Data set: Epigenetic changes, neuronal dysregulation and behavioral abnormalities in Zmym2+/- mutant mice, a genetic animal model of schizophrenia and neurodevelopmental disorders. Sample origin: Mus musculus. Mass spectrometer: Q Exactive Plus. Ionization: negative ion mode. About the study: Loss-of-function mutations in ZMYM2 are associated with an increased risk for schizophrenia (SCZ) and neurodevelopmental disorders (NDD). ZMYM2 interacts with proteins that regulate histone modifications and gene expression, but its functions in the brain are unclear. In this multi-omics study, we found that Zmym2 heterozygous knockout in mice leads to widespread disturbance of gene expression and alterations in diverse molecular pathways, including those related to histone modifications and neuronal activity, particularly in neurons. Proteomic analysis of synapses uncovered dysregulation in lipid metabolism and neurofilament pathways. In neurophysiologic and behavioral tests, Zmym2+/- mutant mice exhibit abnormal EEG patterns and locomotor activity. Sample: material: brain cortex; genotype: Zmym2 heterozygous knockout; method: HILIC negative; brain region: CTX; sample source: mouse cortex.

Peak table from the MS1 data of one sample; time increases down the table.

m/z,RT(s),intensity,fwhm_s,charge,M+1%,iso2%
130.087,697,1.5e5,15,-,-,-
122.976,698,3.9e5,1,-,-,-
78.959,698,1.7e5,10,-,-,-
76.970,698,1.3e6,2,-,-,-
122.976,699,3.7e5,2,-,-,-
136.937,699,3.3e5,10,-,-,-
89.024,699,1.1e6,7,-,-,-
88.988,700,3.1e5,1,-,-,-
172.950,700,2.0e5,13,-,-,-
73.030,701,2.1e5,10,-,-,-
96.970,702,1.3e5,3,-,-,-
122.976,702,3.8e5,5,-,-,-
88.988,703,3.8e5,3,-,-,-
154.941,703,1.6e5,13,-,-,-
335.903,703,2.7e5,167,-,-,-
78.959,703,1.7e5,4,-,-,-
96.970,703,1.7e5,3,-,-,-
76.970,704,1.3e6,2,-,-,-
94.981,704,1.4e6,1,-,-,-
397.865,705,1.5e5,86,-,-,-
76.970,705,1.2e6,3,-,-,-
336.899,705,1.1e6,166,-,-,-
96.960,705,3.2e5,3,-,-,-
89.024,706,1.0e6,4,-,-,-
94.981,707,1.3e6,1,-,-,-
122.976,707,3.3e5,1,-,-,-
73.030,707,2.4e5,5,-,-,-
94.981,708,1.3e6,2,-,-,-
172.966,708,2.1e5,25,-,-,-
76.970,709,1.3e6,1,-,-,-
136.937,709,3.3e5,8,-,-,-
88.988,709,3.7e5,18,-,-,-
96.960,709,3.7e5,4,-,-,-
172.950,709,2.0e5,10,-,-,-
78.959,709,1.6e5,8,-,-,-
154.942,710,1.6e5,15,-,-,-
76.970,710,1.4e6,3,-,-,-
96.970,710,1.6e5,8,-,-,-
154.941,711,1.5e5,3,-,-,-
89.024,712,1.1e6,7,-,-,-
122.976,713,4.0e5,2,-,-,-
96.960,713,3.5e5,2,-,-,-
172.951,713,1.9e5,15,-,-,-
76.970,713,1.3e6,1,-,-,-
76.970,714,1.2e6,1,-,-,-
89.024,714,1.2e6,6,-,-,-
122.976,714,3.1e5,2,-,-,-
76.970,715,1.2e6,2,-,-,-
73.030,715,2.0e5,2,-,-,-
116.035,715,1.2e5,132,-,-,-
122.976,716,3.6e5,2,-,-,-
154.941,716,1.5e5,9,-,-,-
534.810,716,1.1e5,17,-,-,-
318.888,716,1.0e5,58,-,-,-
396.866,717,4.3e5,116,-,-,-
474.843,717,2.2e5,86,-,-,-
154.954,717,1.5e5,111,-,-,-
96.960,718,3.4e5,1,-,-,-
140.986,718,2.7e5,14,-,-,-
154.942,718,1.5e5,7,-,-,-
172.950,718,1.9e5,7,-,-,-
76.970,718,1.3e6,1,-,-,-
73.030,719,1.9e5,5,1,8,-
76.970,720,1.2e6,1,-,-,-
89.024,721,1.1e6,13,-,-,-
94.981,722,1.0e6,2,-,-,-
172.951,722,2.0e5,8,-,-,-
154.942,722,1.6e5,7,-,-,-
76.970,723,1.2e6,2,-,-,-
122.976,723,3.5e5,4,-,-,-
154.941,723,1.5e5,13,-,-,-
172.951,723,1.9e5,6,-,-,-
235.921,723,1.4e5,185,-,-,-
286.912,723,1.1e5,82,-,-,-
96.960,724,3.6e5,11,-,-,-
78.959,724,1.7e5,38,-,-,-
96.970,724,1.4e5,12,-,-,-
116.072,725,1.2e5,83,-,-,-
122.976,726,3.9e5,3,-,-,-
73.030,726,1.9e5,2,-,-,-
94.981,726,1.4e6,2,-,-,-
76.970,726,1.4e6,6,-,-,-
88.988,727,3.9e5,6,-,-,-
163.986,727,2.9e5,148,-,-,-
136.937,727,2.4e5,2,-,-,-
122.976,728,3.4e5,1,-,-,-
154.942,728,1.3e5,3,-,-,-
136.937,729,2.4e5,2,-,-,-
172.966,729,2.1e5,23,-,-,-
395.870,730,1.1e5,17,-,-,-
88.988,731,4.0e5,19,-,-,-
96.960,731,3.3e5,3,-,-,-
76.970,731,1.4e6,3,-,-,-
73.029,731,1.9e5,2,-,-,-
154.942,732,1.7e5,4,-,-,-
76.970,732,1.2e6,2,-,-,-
96.960,732,3.3e5,2,-,-,-
89.024,733,1.2e6,3,-,-,-
73.029,733,2.0e5,1,-,-,-
112.052,733,1.6e5,30,-,-,-
130.087,733,1.5e5,12,1,10,-
73.029,734,1.9e5,1,-,-,-
73.029,735,2.1e5,1,-,-,-
122.976,735,3.7e5,3,-,-,-
136.937,735,2.8e5,4,-,-,-
94.981,735,1.3e6,2,-,-,-
96.960,735,3.4e5,8,-,-,-
76.970,736,1.2e6,1,-,-,-
208.935,736,1.1e5,124,-,-,-
155.002,738,1.1e5,33,-,-,-
73.030,739,1.7e5,2,-,-,-
76.970,740,1.3e6,4,-,-,-
154.941,740,1.6e5,8,-,-,-
122.976,741,3.7e5,6,-,-,-
136.937,741,3.1e5,8,-,-,-
73.029,741,2.1e5,2,-,-,-
154.942,741,1.6e5,9,-,-,-
89.024,742,1.1e6,5,-,-,-
154.942,743,1.5e5,2,-,-,-
96.960,743,3.3e5,1,-,-,-
73.029,743,1.9e5,2,-,-,-
130.087,744,1.5e5,25,-,-,-
73.029,745,1.8e5,2,-,-,-
154.941,746,1.6e5,6,-,-,-
73.029,746,2.0e5,1,-,-,-
122.976,747,3.5e5,4,-,-,-
76.970,750,1.1e6,1,-,-,-
73.029,750,2.0e5,3,-,-,-
122.976,751,3.3e5,5,-,-,-
294.896,751,1.4e5,44,-,-,-
76.970,752,1.2e6,2,-,-,-
94.981,752,1.2e6,2,-,-,-
136.937,752,3.0e5,19,-,-,-
172.951,752,2.1e5,14,-,-,-
172.966,753,2.0e5,20,-,-,-
96.960,753,3.5e5,10,-,-,-
292.946,753,2.0e5,193,-,-,-
310.902,754,1.2e6,204,-,-,-
412.826,754,8.7e5,172,1,32,-
430.836,754,5.9e5,147,-,-,-
88.988,754,3.9e5,7,-,-,-
550.769,754,3.1e5,132,-,-,-
76.970,754,1.4e6,2,-,-,-
73.029,754,1.9e5,3,-,-,-
94.981,754,1.3e6,1,-,-,-
89.024,754,1.0e6,5,-,-,-
122.976,755,3.7e5,2,-,-,-
154.942,755,1.7e5,7,-,-,-
76.970,755,1.4e6,2,-,-,-
96.960,755,3.1e5,2,-,-,-
154.942,755,1.7e5,9,-,-,-
295.888,755,1.6e5,181,-,-,-
551.769,755,1.5e5,97,-,-,-
73.030,757,2.0e5,2,-,-,-
121.030,757,1.1e5,54,-,-,-
89.024,757,1.2e6,3,-,-,-
94.981,758,1.4e6,5,-,-,-
76.970,758,1.2e6,2,-,-,-
96.960,758,3.0e5,4,-,-,-
73.029,759,1.9e5,4,-,-,-
76.970,760,1.3e6,4,-,-,-
96.960,761,3.2e5,4,-,-,-
172.951,762,1.9e5,8,-,-,-
431.836,762,1.9e5,136,-,-,-
94.981,764,1.3e6,2,-,-,-
122.976,765,3.7e5,10,-,-,-
96.960,765,3.5e5,3,-,-,-
136.937,765,2.6e5,3,-,-,-
88.988,765,4.3e5,14,-,-,-
78.959,766,1.7e5,19,-,-,-
76.970,766,1.3e6,2,-,-,-
130.087,766,1.5e5,8,-,-,-
122.976,767,3.6e5,1,-,-,-
89.024,767,1.0e6,12,-,-,-
76.970,768,1.3e6,3,-,-,-
96.970,768,1.2e5,7,-,-,-
96.960,769,3.6e5,4,-,-,-
136.937,769,2.4e5,2,-,-,-
172.951,770,2.0e5,8,-,-,-
136.937,771,2.6e5,2,-,-,-
130.087,771,1.2e5,2,-,-,-
122.976,771,3.5e5,4,-,-,-
78.959,771,1.4e5,12,-,-,-
73.030,772,2.1e5,6,-,-,-
172.951,772,2.1e5,7,-,-,-
76.970,772,1.3e6,3,-,-,-
130.087,773,1.5e5,11,-,-,-
76.970,773,1.3e6,2,-,-,-
89.024,773,1.2e6,3,-,-,-
122.976,773,3.9e5,2,-,-,-
96.970,774,1.1e5,1,-,-,-
352.859,774,1.0e6,174,-,-,-
96.960,774,3.4e5,2,-,-,-
490.803,774,3.0e5,103,-,-,-
136.937,774,2.9e5,6,-,-,-
122.976,775,3.6e5,3,-,-,-
76.970,775,1.3e6,1,-,-,-
89.024,775,1.1e6,7,-,-,-
94.981,777,1.2e6,1,-,-,-
76.970,777,1.4e6,3,-,-,-
